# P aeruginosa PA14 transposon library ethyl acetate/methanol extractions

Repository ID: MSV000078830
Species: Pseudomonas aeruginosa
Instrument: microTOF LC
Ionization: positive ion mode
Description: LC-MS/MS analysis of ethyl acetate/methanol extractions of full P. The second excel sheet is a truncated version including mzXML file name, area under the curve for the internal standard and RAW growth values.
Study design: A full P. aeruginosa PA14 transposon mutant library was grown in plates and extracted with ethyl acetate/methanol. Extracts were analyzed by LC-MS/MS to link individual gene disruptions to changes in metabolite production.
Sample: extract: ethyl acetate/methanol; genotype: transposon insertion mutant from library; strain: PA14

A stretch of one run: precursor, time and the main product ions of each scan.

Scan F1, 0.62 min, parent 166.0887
**short (below 5%)** 79.0544 102.0490
**medium (5-25%)** 77.0392 91.0548 93.0686 104.0576 105.0452 121.0834
**tall (above 25% of base peak)** 103.0546 120.0824

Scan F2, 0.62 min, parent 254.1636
**short (below 5%)** 70.0659 122.1021 153.0636 235.1440
**medium (5-25%)** 125.0701 177.1078 178.0761
**tall (above 25% of base peak)** 167.1187 195.1132 196.1179

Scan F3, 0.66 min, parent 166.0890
**medium (5-25%)** 77.0378 91.0557 102.0474 104.0569 105.0458 121.0852
**tall (above 25% of base peak)** 103.0550 120.0828

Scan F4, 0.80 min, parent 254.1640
**short (below 5%)** 98.0587 168.1268 237.1322
**medium (5-25%)** 125.0741 154.0745 194.1288 196.1161
**tall (above 25% of base peak)** 167.1179 195.1138

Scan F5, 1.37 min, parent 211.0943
**tall (above 25% of base peak)** 126.0851 168.0696 169.0749 171.0948 181.0654 182.0874 183.0940 187.0664 196.0618 197.0781

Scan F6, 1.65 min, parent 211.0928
**medium (5-25%)** 109.0672 110.0680 130.0883 137.0115 158.9864 169.0659
**tall (above 25% of base peak)** 168.0684 181.0739 183.0913 196.0663

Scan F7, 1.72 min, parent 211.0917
**medium (5-25%)** 83.0621 110.0749 156.0749 169.0777 182.0877 193.0682
**tall (above 25% of base peak)** 168.0685 183.0925 196.0624 197.0633

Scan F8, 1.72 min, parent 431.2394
**medium (5-25%)** 70.0660 86.0969 144.0809 203.0991 235.0935 263.1108 332.1447
**tall (above 25% of base peak)** 146.0595 188.0719 217.1181

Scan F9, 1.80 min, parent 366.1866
**medium (5-25%)** 166.0614 190.1301 221.1002 234.1268 251.1555
**tall (above 25% of base peak)** 110.0726 136.0752 178.1323 203.1023 235.1162

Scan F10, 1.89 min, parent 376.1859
**medium (5-25%)** 125.0711 136.0767 217.0940 313.1823 341.1553
**tall (above 25% of base peak)** 153.1024 181.0942 229.1553 239.1449 312.1891

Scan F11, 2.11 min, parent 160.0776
**short (below 5%)** 77.0387 91.0557 116.0518 131.0791 145.0571
**medium (5-25%)** 105.0452 117.0585 118.0656 130.0695
**tall (above 25% of base peak)** 160.0783

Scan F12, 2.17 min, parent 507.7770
**medium (5-25%)** 110.0738 237.1191 266.1247 345.1708 346.1542 473.2220 474.2127
**tall (above 25% of base peak)** 217.1189 314.1723 363.1779

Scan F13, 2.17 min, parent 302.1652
**medium (5-25%)** 195.1373
**tall (above 25% of base peak)** 70.0626 72.0809 84.0440 136.0780 169.1326 197.1217 227.1055 233.1286 234.1388

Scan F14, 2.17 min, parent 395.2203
**medium (5-25%)** 111.0731 220.1177 238.1349 267.1305
**tall (above 25% of base peak)** 70.0669 110.0720 155.0956 217.1277 249.1001 266.1254

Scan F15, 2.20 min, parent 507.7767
**medium (5-25%)** 110.0731 328.1820 346.1513 363.1794 473.2222
**tall (above 25% of base peak)** 217.1182 266.1266 314.1738 345.1695 474.2079

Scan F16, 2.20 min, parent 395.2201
**medium (5-25%)** 70.0661 209.0968 238.1291 249.0990 267.1302 363.1797
**tall (above 25% of base peak)** 110.0730 155.0949 217.1191 266.1263

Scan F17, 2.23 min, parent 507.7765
**medium (5-25%)** 110.0734 474.2133
**tall (above 25% of base peak)** 191.0821 213.1201 217.1203 266.1257 314.1749 345.1671 346.1547 363.1781

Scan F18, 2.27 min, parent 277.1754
**medium (5-25%)** 86.0963 130.0497
**tall (above 25% of base peak)** 70.0639 84.0447 169.1351 183.1486 197.1249 211.1457 227.1053 244.1268

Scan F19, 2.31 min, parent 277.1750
**medium (5-25%)** 86.0961 130.0484 147.0809 169.1382 212.1516 227.1038 244.1274
**tall (above 25% of base peak)** 84.0449 183.1479 211.1458

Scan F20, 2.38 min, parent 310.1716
**medium (5-25%)** 84.0790 110.0747 217.1345 219.1281
**tall (above 25% of base peak)** 70.0643 104.0553 120.0811 147.1112 226.1536 244.1661

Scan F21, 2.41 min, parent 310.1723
**medium (5-25%)** 84.0823 245.1680 300.1708
**tall (above 25% of base peak)** 70.0639 120.0804 130.0896 147.1166 217.1353 226.1521 244.1659

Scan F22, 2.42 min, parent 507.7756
**medium (5-25%)** 328.6801 346.1595
**tall (above 25% of base peak)** 217.1227 266.1262 314.1665 328.1634 345.1640 363.1806 473.2383 474.2076

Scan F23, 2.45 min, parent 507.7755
**tall (above 25% of base peak)** 181.1003 191.0857 217.1212 237.1228 266.1214 314.1689 345.1674 363.1776 446.2128 474.2138

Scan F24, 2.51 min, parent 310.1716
**medium (5-25%)** 130.0893 218.1375 226.1554 245.1634 300.1718
**tall (above 25% of base peak)** 70.0655 120.0839 147.1138 217.1340 244.1679

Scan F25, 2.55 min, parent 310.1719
**medium (5-25%)** 84.0792 104.0542 120.0821 129.1034 226.1540
**tall (above 25% of base peak)** 70.0670 130.0882 147.1117 217.1335 244.1669

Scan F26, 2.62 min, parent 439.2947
**short (below 5%)** 126.0590
**medium (5-25%)** 70.0651 86.0956 98.0586 230.1596 327.2107
**tall (above 25% of base peak)** 183.1493 211.1438 229.1555 326.2086

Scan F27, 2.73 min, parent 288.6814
**medium (5-25%)** 95.0631 109.9559 116.0742 138.0659 166.0627 183.1474 251.1475
**tall (above 25% of base peak)** 110.0736 178.1337 223.1578

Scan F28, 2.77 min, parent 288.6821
**medium (5-25%)** 70.0660 138.0658 179.1363 206.1326 224.1555 251.1532
**tall (above 25% of base peak)** 110.0747 116.0721 178.1344 223.1561

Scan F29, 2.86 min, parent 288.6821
**medium (5-25%)** 70.0675 95.0583 111.0753 116.0712 206.1331 224.1562 251.1527
**tall (above 25% of base peak)** 110.0727 178.1341 223.1560

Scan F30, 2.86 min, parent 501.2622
**medium (5-25%)** 136.0783 184.0790
**tall (above 25% of base peak)** 155.0818 183.1466 213.0835 217.1336 229.1007 230.1152 233.1310 337.2242
